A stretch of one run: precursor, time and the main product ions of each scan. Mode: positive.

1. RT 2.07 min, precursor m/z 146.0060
71.927 5
72.937 13
77.988 11
78.010 9
80.012 6
86.991 30
88.905 5
90.946 18
95.008 100
98.965 5
104.012 27
107.948 9
108.012 5
116.909 19
118.994 5
134.919 20
135.922 8
136.919 13

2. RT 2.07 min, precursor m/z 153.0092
78.995 28
79.025 12
90.940 8
90.969 10
97.007 100
101.015 50
104.994 34
108.989 11
110.019 13
114.003 8
123.008 21
124.986 8
125.956 8
132.013 9
140.004 10
140.980 56
141.017 37
141.987 24

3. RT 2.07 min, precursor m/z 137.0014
76.085 6
77.988 33
86.003 26
86.973 7
86.992 54
87.927 10
95.009 100
95.999 78
96.998 11
97.994 7
99.006 5
104.013 58
108.013 7
108.974 5
116.006 20
116.086 5
116.994 4
120.962 5

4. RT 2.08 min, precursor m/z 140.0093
78.994 33
80.990 31
88.964 17
92.973 13
94.946 11
97.008 100
98.963 16
99.000 8
104.012 27
106.956 13
110.014 14
118.994 20
121.095 12
122.946 12
124.966 56

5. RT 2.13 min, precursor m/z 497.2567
71.048 6
85.029 8
97.064 7
129.055 8
135.118 11
153.128 100
171.137 57
172.141 10
189.149 8

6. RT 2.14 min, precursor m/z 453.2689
70.066 8
71.066 4
83.044 7
86.095 100
114.052 5
157.133 7
167.076 4
168.113 4
185.128 34
186.133 8
212.130 5
226.137 5
269.148 23
322.177 17
340.190 9
420.181 5
435.274 6
453.272 35

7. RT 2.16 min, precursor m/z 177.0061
76.999 10
86.003 25
87.000 16
87.996 5
91.052 9
95.009 100
96.007 38
97.003 7
104.014 55
105.013 14
108.996 9
116.006 25
117.004 23
118.000 15
125.011 14
126.009 12
146.010 4
147.004 9

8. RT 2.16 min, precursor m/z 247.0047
90.902 17
108.913 9
125.002 17
125.970 6
140.995 25
143.011 37
143.984 33
153.894 39
154.895 8
159.006 100
160.016 5
168.917 36
168.991 30
171.904 69
186.927 79
187.003 67
189.916 10
204.939 9

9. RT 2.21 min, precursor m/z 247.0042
90.901 16
108.911 14
125.001 5
140.997 20
143.011 59
143.984 16
153.893 38
157.009 10
159.007 100
166.993 9
168.918 51
168.992 38
169.990 8
171.904 60
186.927 83
187.003 47
189.913 20
204.938 6

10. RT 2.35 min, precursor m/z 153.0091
78.046 9
78.989 46
79.020 8
79.054 11
97.006 100
100.995 7
101.013 36
104.994 25
108.990 16
109.011 44
110.018 26
118.016 14
123.012 28
123.979 14
127.000 11
140.980 29
141.014 53
141.984 22

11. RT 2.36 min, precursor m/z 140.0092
80.967 8
80.988 10
90.990 9
96.966 14
97.006 100
98.084 10
98.999 57
101.993 14
106.953 10
108.992 28
109.976 9
110.011 12
120.989 7
122.085 12
122.968 22
124.964 22
125.973 10
127.985 11

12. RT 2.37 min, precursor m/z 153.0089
72.936 7
78.994 18
88.989 5
90.978 9
97.007 100
99.011 5
101.012 11
104.994 13
108.983 11
110.018 16
118.017 11
122.966 7
123.008 19
138.999 12
140.980 38
141.014 24
141.989 10
142.998 7

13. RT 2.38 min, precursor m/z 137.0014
77.039 6
77.984 6
86.003 35
86.993 73
91.054 21
94.987 8
95.010 100
95.050 12
95.998 82
96.998 8
102.954 9
104.015 34
105.003 9
105.037 7
107.990 7
116.005 23
120.963 4
125.010 13

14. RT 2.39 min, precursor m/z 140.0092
78.998 68
79.023 66
80.993 73
97.003 100
99.004 41
113.020 47
115.041 49
118.986 45
122.058 55
123.991 57
124.993 50
125.952 34

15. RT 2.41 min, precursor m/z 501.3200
91.053 6
105.068 11
119.047 8
120.043 7
131.083 16
133.063 6
137.061 26
146.062 10
161.133 11
163.113 7
187.149 10
215.141 10
222.014 7
233.152 38
260.038 8
424.053 13
442.064 100
443.060 7

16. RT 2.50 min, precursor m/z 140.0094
78.994 48
79.020 29
80.990 13
97.007 100
99.002 60
99.991 16
101.993 14
108.044 14
108.969 18
117.015 31
120.952 10
122.966 11
123.981 21
124.022 11
124.966 21
125.956 12
127.950 9
129.949 11

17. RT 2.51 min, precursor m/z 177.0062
76.997 8
86.003 26
87.001 15
87.991 6
91.053 6
95.009 100
96.006 23
97.003 7
104.014 50
105.011 10
108.995 9
116.005 16
117.004 13
117.999 8
125.010 13
126.009 7
146.006 6
147.005 7

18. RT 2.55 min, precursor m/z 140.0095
78.997 17
80.990 10
97.009 78
99.001 100
101.009 13
101.995 11
106.993 16
108.990 8
110.987 10
115.017 11
116.986 12
117.009 9
119.013 41
120.954 10
122.985 11
125.001 29
125.971 17
126.973 10

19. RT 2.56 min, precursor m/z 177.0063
76.999 9
86.003 41
86.995 18
91.055 6
95.008 100
96.006 45
97.004 10
104.014 44
105.012 15
107.000 7
108.994 10
116.004 26
117.004 24
118.000 7
125.011 15
126.010 8
146.007 8
147.006 11

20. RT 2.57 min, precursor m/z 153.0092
74.928 7
78.997 24
90.982 10
97.007 100
104.995 12
106.975 7
108.987 12
110.018 11
115.015 7
118.016 12
120.025 8
122.968 10
123.008 29
138.960 9
140.980 23
141.015 28
142.988 6
150.967 6

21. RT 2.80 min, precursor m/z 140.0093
78.995 86
97.007 65
99.002 100
101.997 14
110.005 17
110.990 21
117.012 11
118.989 23
119.999 26
122.980 20
124.963 26
125.975 15
126.010 23
126.978 25
127.955 13

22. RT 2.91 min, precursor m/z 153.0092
74.929 17
78.997 22
79.018 10
88.992 14
90.952 11
96.969 15
97.007 100
101.014 26
104.993 18
108.990 35
110.019 15
118.014 35
122.972 7
132.012 31
140.982 23
141.016 31
141.985 14
150.960 19

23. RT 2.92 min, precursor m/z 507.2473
81.070 9
91.053 61
106.065 100
107.065 7
119.047 9
132.080 12
144.081 10
158.062 6
182.095 24
209.107 64
214.085 6
225.139 65
242.117 12
260.128 38
269.128 70
270.128 7
335.174 10
353.190 9

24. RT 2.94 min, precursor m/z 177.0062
76.997 7
77.992 4
86.003 23
86.993 16
87.999 8
95.009 100
96.006 28
97.006 8
104.013 35
105.011 9
107.000 5
108.995 6
116.006 21
117.004 13
118.000 6
125.011 9
126.008 12
147.005 7

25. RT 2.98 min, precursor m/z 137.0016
76.995 8
77.987 21
86.003 26
86.992 86
87.996 8
95.009 100
95.998 74
96.994 6
104.014 58
116.003 6
125.009 10

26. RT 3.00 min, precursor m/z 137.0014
74.009 9
74.975 5
77.987 21
83.016 5
86.001 25
86.992 65
87.928 9
90.003 5
95.008 88
95.974 10
95.997 100
97.004 12
104.015 40
106.998 8
108.983 6
116.006 6
116.993 5
125.013 7

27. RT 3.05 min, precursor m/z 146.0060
72.936 24
77.986 10
86.002 27
86.986 16
88.973 9
89.973 10
90.946 27
91.948 17
95.009 100
95.999 84
103.955 8
104.014 55
116.003 8
123.924 9
125.001 14
129.041 8
134.918 28
136.914 18

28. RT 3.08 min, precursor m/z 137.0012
76.997 16
77.987 33
79.019 5
86.003 54
86.992 100
87.995 14
94.986 6
95.008 99
95.998 67
97.007 7
104.014 38
109.011 4
116.006 17
125.011 16

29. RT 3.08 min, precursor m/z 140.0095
76.962 11
78.995 31
80.985 17
90.989 9
97.007 51
99.003 100
101.989 17
108.940 8
108.967 9
117.013 27
119.013 26
122.951 10
122.985 6
123.941 10
124.965 7

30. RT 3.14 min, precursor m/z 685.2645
79.020 95
125.056 16
149.064 15
173.096 28
257.119 13
267.101 14
267.141 15
285.118 21
303.126 30
304.126 13
457.197 14
475.215 26
493.223 55
521.222 37
543.236 25
561.247 19
607.255 100
608.253 29

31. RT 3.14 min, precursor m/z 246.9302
90.902 20
99.005 8
108.911 10
125.000 24
126.924 7
129.967 5
140.994 12
143.011 28
143.983 58
153.894 52
155.896 5
159.005 100
168.917 35
168.991 31
171.904 81
186.928 96
187.001 62
189.915 18

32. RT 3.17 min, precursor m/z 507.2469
105.068 11
106.064 22
116.049 10
130.064 13
132.080 39
144.080 38
146.059 14
158.059 37
172.113 10
198.128 14
200.109 17
219.092 27
242.117 32
260.129 100
261.132 21
361.188 14
387.176 11
489.243 13

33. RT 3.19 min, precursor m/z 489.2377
106.064 26
117.070 15
130.060 20
132.081 48
144.081 56
157.094 16
158.057 22
159.069 32
182.103 11
200.110 14
219.091 31
242.117 38
260.128 100
264.113 12
361.194 27
405.184 13
411.203 12
429.221 19

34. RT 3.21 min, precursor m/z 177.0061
76.996 6
86.003 32
86.993 15
87.996 6
95.009 100
96.006 42
97.002 9
104.014 39
105.013 11
106.999 5
108.995 7
116.004 21
117.005 16
117.999 7
125.010 8
126.006 5
146.008 8
147.006 11

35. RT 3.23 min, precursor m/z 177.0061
76.997 5
77.988 4
86.003 26
86.997 19
87.996 5
95.009 100
96.006 28
97.003 7
104.014 58
105.012 10
108.994 6
116.005 14
117.002 18
118.000 12
125.010 9
126.008 5
147.003 6

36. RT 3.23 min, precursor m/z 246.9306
90.904 14
108.914 21
109.977 10
124.092 8
125.000 8
126.922 11
140.996 16
143.010 47
143.980 13
153.893 40
159.006 100
168.916 21
168.989 20
171.904 65
186.927 55
187.000 47
189.914 11
204.939 10

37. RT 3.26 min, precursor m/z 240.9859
79.021 5
84.958 100
95.012 11
102.970 31
105.917 6
120.981 21
134.981 11
136.957 11
152.990 6
162.972 63
165.939 6
180.990 23
181.987 5
198.993 18
200.011 6

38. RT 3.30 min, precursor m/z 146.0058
70.957 12
72.932 6
77.989 12
86.003 8
86.992 42
90.948 20
94.986 7
95.009 100
95.118 8
96.000 30
97.005 10
100.943 9
104.013 43
108.957 12
116.912 10
117.914 9
134.920 11
136.915 8

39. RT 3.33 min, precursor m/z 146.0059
70.957 23
71.926 9
72.939 12
86.003 21
86.992 22
90.946 30
95.009 100
95.885 19
95.998 22
104.015 20
108.958 24
116.908 16
116.997 20
117.970 12
118.905 9
134.920 31
135.925 12
138.961 11

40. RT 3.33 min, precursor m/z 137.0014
77.987 15
86.004 16
86.992 78
87.995 8
95.009 100
95.999 56
97.003 7
104.014 51
105.005 6
116.006 17
120.963 7

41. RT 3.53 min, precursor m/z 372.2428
157.088 2
172.957 2
328.205 2
340.184 4
356.213 37
357.182 3
357.214 8
372.244 100

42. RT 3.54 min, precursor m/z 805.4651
107.087 1
149.124 1
189.165 1
195.061 1
203.056 1
205.072 1
232.999 1
245.029 1
245.062 1
279.038 1
302.013 1
365.106 13
463.350 1
464.347 1
657.392 1
805.474 100

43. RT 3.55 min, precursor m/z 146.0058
73.982 8
74.970 8
76.995 10
77.987 13
86.005 31
86.976 8
86.991 13
88.965 19
90.947 11
95.008 100
95.997 10
96.999 17
100.946 12
104.011 46
116.005 16
125.011 19
134.920 19
136.911 9

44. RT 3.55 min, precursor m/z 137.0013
77.986 18
78.013 8
78.992 10
85.971 4
86.002 17
86.993 71
87.925 5
95.009 100
95.999 67
97.006 5
99.008 6
102.954 10
104.013 18
109.985 9
116.005 6
125.010 7

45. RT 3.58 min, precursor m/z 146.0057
70.955 21
72.936 17
73.981 16
86.992 41
87.926 15
88.970 35
90.947 39
95.010 100
104.016 42
107.001 19
108.951 14
116.007 35
116.911 14
118.905 18
118.924 25
134.920 57
135.921 36
138.950 15

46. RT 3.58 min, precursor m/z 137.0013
77.987 25
86.001 20
86.990 61
87.927 5
87.992 7
95.008 100
95.998 78
96.999 11
99.004 7
104.015 24
105.001 8
116.007 19
125.010 7

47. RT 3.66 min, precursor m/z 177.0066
76.999 5
77.991 8
86.004 29
86.994 18
87.993 11
91.055 10
95.009 100
96.005 24
104.014 46
105.012 15
107.004 6
116.005 22
117.004 14
118.000 17
125.012 4
146.008 7
147.007 11

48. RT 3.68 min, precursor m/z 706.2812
109.027 9
121.066 13
137.059 7
149.061 19
185.096 8
203.108 8
213.090 21
225.126 10
253.123 13
259.095 14
271.132 15
281.114 14
299.128 42
345.133 7
575.226 7
585.212 10
603.224 100
604.229 29

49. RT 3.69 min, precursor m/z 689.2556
84.044 21
109.030 44
121.065 56
133.101 25
149.056 60
150.065 29
157.101 43
176.080 29
253.125 39
259.097 44
272.135 24
277.106 32
299.128 100
309.117 24
317.144 36
327.130 22
603.229 83
604.235 43

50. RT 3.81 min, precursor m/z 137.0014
77.042 7
77.988 26
86.002 16
86.993 65
95.009 100
95.998 31
97.000 10
100.985 4
104.013 26
116.005 7
120.964 4
125.012 7
126.008 5

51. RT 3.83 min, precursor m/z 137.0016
77.988 31
86.001 13
86.994 86
87.998 9
95.009 100
95.999 82
96.992 5
99.004 5
100.983 5
102.953 4
104.015 74
106.999 5
108.011 9
116.006 21
125.012 5

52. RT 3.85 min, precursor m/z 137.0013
70.012 6
73.982 5
76.996 22
77.986 31
85.999 11
86.993 46
87.927 11
87.999 10
94.987 5
95.009 100
95.998 57
96.017 8
102.952 7
104.014 54
106.998 13
116.008 20
118.990 4
125.012 14

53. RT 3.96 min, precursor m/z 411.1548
91.054 55
98.973 5
105.036 5
116.988 12
117.068 10
128.062 9
129.069 100
130.072 11
153.011 5
153.069 4
155.088 24
233.130 32
234.127 9
251.143 8
367.118 5

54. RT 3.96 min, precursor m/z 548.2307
91.054 49
92.059 5
127.057 5
128.066 4
129.069 100
130.072 21
131.083 7
155.061 10
155.086 21
167.085 9
205.099 13
233.133 55
234.135 26
367.121 7
391.126 10
451.140 5
469.151 55
470.166 14

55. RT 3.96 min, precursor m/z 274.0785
91.053 46
98.975 66
108.960 12
117.071 20
122.949 12
128.062 23
129.070 100
134.996 32
136.937 23
145.101 13
149.071 16
152.935 11
155.077 12
158.987 15
165.939 12
194.997 45
205.075 12
254.999 12

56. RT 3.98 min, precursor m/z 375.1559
79.022 18
91.056 14
119.088 9
129.070 8
146.082 9
153.066 10
155.086 17
157.094 8
191.090 7
224.047 7
231.053 7
233.100 9
233.129 34
275.213 11
297.204 7
315.132 24
353.133 7
375.153 100

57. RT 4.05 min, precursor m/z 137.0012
71.007 17
77.988 40
78.990 9
81.996 14
86.001 14
86.992 42
95.011 100
96.000 59
96.040 13
97.002 22
98.984 4
101.980 9
104.014 81
107.003 7
108.011 20
116.000 11
125.983 5

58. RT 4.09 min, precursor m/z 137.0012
71.006 11
77.989 11
86.002 16
86.992 100
88.065 6
95.010 77
95.998 82
96.110 4
96.993 10
104.012 16
107.985 6
108.015 9
113.018 11
116.005 15
125.009 36

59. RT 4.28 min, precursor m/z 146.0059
76.997 56
77.992 65
87.999 37
88.909 33
95.009 100
95.996 94
101.941 31
106.073 57
106.947 54
108.957 28
116.974 39
118.927 34
120.940 32

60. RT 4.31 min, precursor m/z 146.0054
86.001 100
86.992 40
87.950 15
90.946 32
91.009 30
95.007 47
95.998 94
96.969 41
115.994 52
116.968 28
123.970 36

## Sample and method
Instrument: Maxis II HD Bruker q-TOF
Preparation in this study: Pooled natural product standards from 96-well plates; single LC method for both polarities; Maxis II HD Bruker q-TOF, positive ESI, data-dependent MS/MS.
Run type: standard
Dataset: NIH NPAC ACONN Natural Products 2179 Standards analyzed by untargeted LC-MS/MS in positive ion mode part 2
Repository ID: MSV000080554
